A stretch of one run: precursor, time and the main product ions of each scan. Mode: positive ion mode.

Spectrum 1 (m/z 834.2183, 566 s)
dominant (>60%): 299.0657, 355.0747, 371.1005 | major (25-60%): 223.0658, 225.0417, 226.0451, 265.0205, 267.0049, 281.0541, 285.0144, 356.0741, 359.0200, 372.0970, 429.0850, 445.1306 | minor (5-25%): 175.9860, 191.0077, 203.0219, 207.0346, 210.0165, 224.0714, 230.1191, 246.9210, 248.9188, 248.9915, 282.0558, 283.0346, 297.0900, 301.0716, 319.9309, 365.1566, 430.0994, 431.0884, 446.1164, 447.1353, 807.9922

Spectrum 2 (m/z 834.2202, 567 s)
dominant (>60%): 371.1036 | major (25-60%): 225.0455, 281.0541, 285.0107, 299.0682, 355.0678 | minor (5-25%): 149.0357, 191.0081, 192.9767, 195.0091, 207.0331, 223.0651, 228.9094, 254.9776, 265.0237, 267.0029, 267.9964, 268.9839, 275.1406, 286.0130, 297.0896, 300.0497, 301.0674, 342.0213, 356.0703, 357.0695, 359.0316, 362.0361, 372.0970, 373.1079, 384.2397, 429.0888, 430.1022, 770.6824, 808.0003, 830.4980

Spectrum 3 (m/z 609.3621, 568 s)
dominant (>60%): 609.3623 | minor (5-25%): 281.0498 | trace (<5%): 81.0647, 101.0623, 123.0415, 125.0201, 128.0637, 131.0019, 133.1033, 145.1062, 148.0904, 183.1125, 184.1044, 187.0229, 223.0312, 228.8963, 237.1117, 237.1532, 268.9788, 271.0775, 271.1090, 281.1288, 287.1130, 291.0415, 323.3050, 341.3517, 359.1828, 386.1847, 403.1135, 404.0969, 459.1116, 507.0597, 532.6633, 563.5612, 606.6911, 607.5809

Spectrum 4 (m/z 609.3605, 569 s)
dominant (>60%): 609.3607 | minor (5-25%): 133.0930, 184.0765, 271.1152, 285.0105, 310.3138, 563.5451, 607.4721 | trace (<5%): 85.1025, 111.0418, 123.0827, 126.1067, 131.0712, 132.9804, 137.0573, 175.0600, 178.0049, 189.0221, 199.0659, 227.1275, 235.1064, 255.1214, 259.1692, 271.1551, 277.2222, 323.3414, 329.1575, 347.9621, 371.1689, 404.7475, 433.3621, 459.2336, 534.1618, 572.6295, 594.3262, 607.6216

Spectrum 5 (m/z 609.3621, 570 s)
dominant (>60%): 609.3635 | trace (<5%): 76.9341, 99.0836, 123.0479, 142.9974, 151.1263, 157.0652, 167.0624, 199.0545, 205.0918, 208.9147, 210.0906, 218.0298, 218.0742, 224.0689, 235.1317, 261.0100, 271.1125, 279.2316, 286.0087, 302.1527, 324.3092, 327.2148, 342.9942, 355.0725, 371.0997, 439.2412, 483.9280, 489.4038, 498.5112, 504.6674, 541.9005, 547.0762, 564.5751, 607.3132, 607.6161

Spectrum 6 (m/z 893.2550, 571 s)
dominant (>60%): 239.0957, 267.0002, 299.0640, 355.0706, 371.0998 | major (25-60%): 149.0451, 207.0316, 223.0648, 225.0452, 248.9932, 281.0541, 285.0173, 286.0057, 287.0051, 295.1078, 300.0561, 300.0768, 356.0716, 359.0351, 373.0859, 429.0909, 445.1257, 446.1264, 503.1114 | minor (5-25%): 208.0356, 209.0130, 221.0892, 226.0488, 268.9800, 288.9995, 301.0620, 341.0123, 360.0305, 372.0980, 431.0810, 447.1387

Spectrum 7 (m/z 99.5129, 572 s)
dominant (>60%): 97.0101 | major (25-60%): 88.0045, 98.0079 | minor (5-25%): 78.9965, 80.9399, 83.0893, 88.0286, 89.0027, 92.0145, 92.9520

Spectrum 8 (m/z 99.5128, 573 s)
dominant (>60%): 97.0108 | major (25-60%): 88.0054, 89.0029, 98.0089 | minor (5-25%): 76.9333, 77.9987, 78.9962

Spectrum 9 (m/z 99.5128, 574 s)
dominant (>60%): 97.0100 | major (25-60%): 88.0044 | minor (5-25%): 78.9987, 80.9712, 84.9477, 89.0035, 89.0928, 98.0089

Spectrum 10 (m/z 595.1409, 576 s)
dominant (>60%): 299.0622, 310.3122, 355.0691 | major (25-60%): 225.0436, 300.0638, 301.0648, 309.3240, 327.3381, 593.6018 | minor (5-25%): 87.1011, 89.0605, 91.0571, 167.0559, 191.0028, 196.9746, 197.0070, 223.0652, 226.0428, 239.0978, 267.0005, 281.0573, 283.0272, 284.0420, 297.0814, 311.1938, 311.3203, 312.3188, 328.3384, 356.0691, 357.0726, 372.0865, 373.0959, 374.0842, 451.2882, 494.2885, 593.5530

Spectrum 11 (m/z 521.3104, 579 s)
dominant (>60%): 521.3126 | major (25-60%): 225.0459, 299.0649 | minor (5-25%): 149.0459, 167.0588, 191.0019, 207.0352, 209.0122, 223.0643, 226.0412, 227.0247, 267.0016, 300.0671, 344.9816 | trace (<5%): 91.0447, 115.0803, 133.1033, 139.0378, 147.0641, 154.9882, 177.1150, 205.0920, 218.9559, 224.0632, 227.1276, 241.0350, 248.9844, 270.9922, 271.8964, 276.8608, 281.0522, 299.0023, 314.9966, 449.1709, 460.2225, 495.7651

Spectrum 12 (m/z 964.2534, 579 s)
dominant (>60%): 239.0984, 299.0648, 355.0733 | major (25-60%): 149.0473, 167.0561, 225.0466, 266.9996, 281.0475, 285.0105, 300.0669, 359.0289, 429.0911, 430.0881, 503.1083 | minor (5-25%): 147.0662, 207.0318, 221.0885, 223.0823, 248.9876, 282.0529, 283.0464, 299.0280, 326.9660, 341.0164, 344.9722, 346.9754, 356.0735, 357.0687, 360.0228, 361.0243, 371.1082, 373.0851, 415.0329, 431.0934, 504.1069, 505.1059

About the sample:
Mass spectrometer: maXis
This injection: run type: pooled QC
Title: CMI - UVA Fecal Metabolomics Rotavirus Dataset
